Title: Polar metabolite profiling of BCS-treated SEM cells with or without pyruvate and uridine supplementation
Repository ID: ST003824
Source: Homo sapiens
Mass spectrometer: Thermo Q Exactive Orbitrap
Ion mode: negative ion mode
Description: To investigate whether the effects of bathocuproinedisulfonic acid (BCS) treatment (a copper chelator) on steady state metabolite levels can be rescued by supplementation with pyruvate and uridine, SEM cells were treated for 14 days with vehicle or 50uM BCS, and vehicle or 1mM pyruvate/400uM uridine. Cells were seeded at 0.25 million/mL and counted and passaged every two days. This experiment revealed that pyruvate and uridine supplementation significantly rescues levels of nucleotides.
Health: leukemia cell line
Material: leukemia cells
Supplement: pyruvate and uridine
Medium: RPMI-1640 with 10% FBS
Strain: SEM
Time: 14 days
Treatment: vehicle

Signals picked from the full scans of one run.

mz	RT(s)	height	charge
319.031	501	3.3e5	1
92.928	501	2.6e5	-
179.056	501	2.5e5	-
152.996	501	2.2e5	-
381.079	501	1.9e5	-
198.983	501	1.9e5	-
138.014	501	1.5e5	-
346.059	501	1.4e5	-
222.992	501	1.4e5	-
305.015	501	1.3e5	-
346.030	501	9.3e4	-
357.032	501	9.3e4	-
275.041	501	9.1e4	-
342.045	501	8.3e4	-
403.061	502	4.3e5	-
160.025	502	1.1e6	-
114.020	502	2.3e5	-
344.043	502	1.7e5	-
404.044	502	1.5e5	-
616.088	502	9.7e4	-
219.051	502	8.6e4	-
441.016	502	6.7e4	-
617.072	502	6.4e4	-
255.036	502	5.8e4	-
379.033	504	1.2e6	1
145.021	504	1.1e6	-
390.036	504	9.1e5	-
345.027	504	8.8e5	-
389.052	504	5.6e5	-
374.054	504	5.0e5	1
336.058	504	4.9e5	-
406.043	504	3.6e5	-
351.038	504	2.9e5	-
100.040	504	2.8e5	-
378.036	504	2.3e5	-
371.047	504	2.2e5	-
397.043	504	2.0e5	-
361.022	504	2.0e5	-
373.057	504	1.8e5	-
344.030	504	1.6e5	-
366.068	504	1.5e5	-
405.048	504	1.4e5	-
375.998	504	1.3e5	-
423.006	504	1.0e5	-
249.991	504	1.0e5	-
419.034	504	9.5e4	-
419.988	504	9.5e4	-
367.033	504	9.1e4	-
347.074	504	8.8e4	-
373.023	504	8.4e4	-
423.039	504	8.3e4	-
425.003	504	7.4e4	-
610.072	504	7.2e4	-
398.058	504	7.1e4	-
350.041	504	7.0e4	-
244.985	504	7.0e4	-
407.027	504	6.7e4	-
248.054	504	5.8e4	-
396.046	504	5.7e4	-
423.059	505	8.3e4	-
408.046	505	2.4e5	-
247.994	505	2.3e5	-
407.063	505	1.9e5	-
215.032	505	1.5e5	-
216.032	505	1.3e5	-
358.039	505	1.2e5	1
294.994	505	1.2e5	-
422.054	505	7.8e4	-
502.980	505	6.4e4	-
377.017	505	5.4e4	-
408.060	507	7.5e5	1
389.065	507	1.5e5	-
392.063	507	1.4e5	-
422.004	507	1.4e5	-
404.064	507	9.5e4	-
221.082	507	9.1e4	-
390.982	507	8.1e4	-
379.015	507	7.7e4	-
394.043	507	6.8e4	-
125.061	507	5.4e4	-
304.067	508	4.0e5	-
348.057	508	2.0e5	-
427.053	508	1.7e5	-
426.070	508	1.4e5	-
157.051	508	1.2e5	-
134.046	508	1.2e5	-
185.987	508	1.1e5	-
424.054	508	1.0e5	-
405.059	508	9.4e4	-
131.071	508	9.4e4	-
578.949	508	7.0e4	1
664.119	508	6.7e4	1
375.037	508	6.1e4	-
211.097	508	5.7e4	-
313.004	508	5.4e4	-
396.961	509	5.6e5	1
257.981	509	4.0e5	1
364.991	509	3.7e5	1
380.065	509	3.0e5	-
258.062	509	1.6e5	-
379.069	509	1.3e5	-
330.047	509	8.6e4	-
426.937	509	8.0e4	-
307.988	509	6.6e4	-
129.056	510	2.9e5	-
136.004	510	2.3e5	-
124.023	510	1.8e5	-
323.062	510	1.7e5	-
546.957	510	8.0e4	1
201.040	510	7.6e4	-
159.103	510	7.5e4	-
353.009	510	7.1e4	-
290.088	510	5.9e4	-
154.014	511	7.3e5	-
141.980	511	1.4e5	-
264.160	511	1.4e5	-
185.112	511	1.1e5	-
244.046	511	1.0e5	-
231.051	511	8.9e4	-
173.045	511	8.3e4	-
113.061	511	8.1e4	-
291.993	511	7.7e4	-
201.077	511	7.6e4	-
176.056	511	6.6e4	-
269.212	511	5.8e4	-
305.071	511	5.7e4	-
372.971	513	8.0e4	-
93.019	513	7.6e4	-
173.118	513	7.5e4	-
269.248	513	7.3e4	-
138.002	513	6.5e4	-
353.994	513	6.4e4	-
386.034	513	6.2e4	-
112.988	514	8.3e5	-
115.076	514	7.9e5	-
220.179	514	2.9e5	-
223.028	514	2.8e5	-
166.054	514	2.8e5	-
93.034	514	2.1e5	-
137.036	514	1.0e5	-
127.040	514	7.6e4	-
135.045	514	7.1e4	-
506.980	514	7.0e4	-
179.020	514	6.4e4	-
343.028	514	6.0e4	-
241.145	514	5.7e4	-
143.108	516	8.2e5	1
76.970	516	3.2e5	-
125.024	516	1.2e5	-
127.076	516	1.0e5	-
327.057	516	9.0e4	-
205.160	516	8.6e4	-
133.014	516	7.2e4	-
152.980	516	6.4e4	-
172.142	516	6.2e4	-
166.023	516	5.3e4	-
254.015	517	1.3e5	-
405.028	517	8.9e4	-
121.029	517	8.7e5	1
284.267	517	2.1e5	-
185.155	517	1.6e5	-
201.052	517	1.5e5	-
197.977	517	1.1e5	-
150.002	517	1.1e5	-
219.015	517	9.5e4	-
138.986	517	9.0e4	-
561.970	517	8.9e4	-
152.035	517	7.9e4	-
155.035	517	7.8e4	-
172.958	517	7.3e4	-
242.176	517	7.2e4	-
250.028	517	6.9e4	-
181.992	517	6.5e4	-
129.014	517	6.2e4	-
170.028	517	6.1e4	-
209.989	517	5.7e4	-
116.080	517	5.5e4	-
164.035	517	5.4e4	-
233.067	518	8.8e4	-
118.051	519	1.0e6	-
123.061	519	4.1e5	-
227.202	519	2.9e5	-
137.024	519	1.4e5	-
197.995	519	1.2e5	-
193.008	519	1.2e5	-
198.986	519	1.0e5	-
220.147	519	9.6e4	-
141.092	519	8.0e4	-
123.902	519	7.9e4	-
142.014	519	5.3e4	-
157.123	520	1.1e6	-
112.988	520	1.0e6	-
101.061	520	3.2e5	-
308.099	520	1.7e5	-
215.056	520	9.8e4	-
211.001	520	8.9e4	-
93.001	520	8.3e4	-
151.004	520	7.8e4	-
250.144	520	7.6e4	-
564.954	520	7.4e4	-
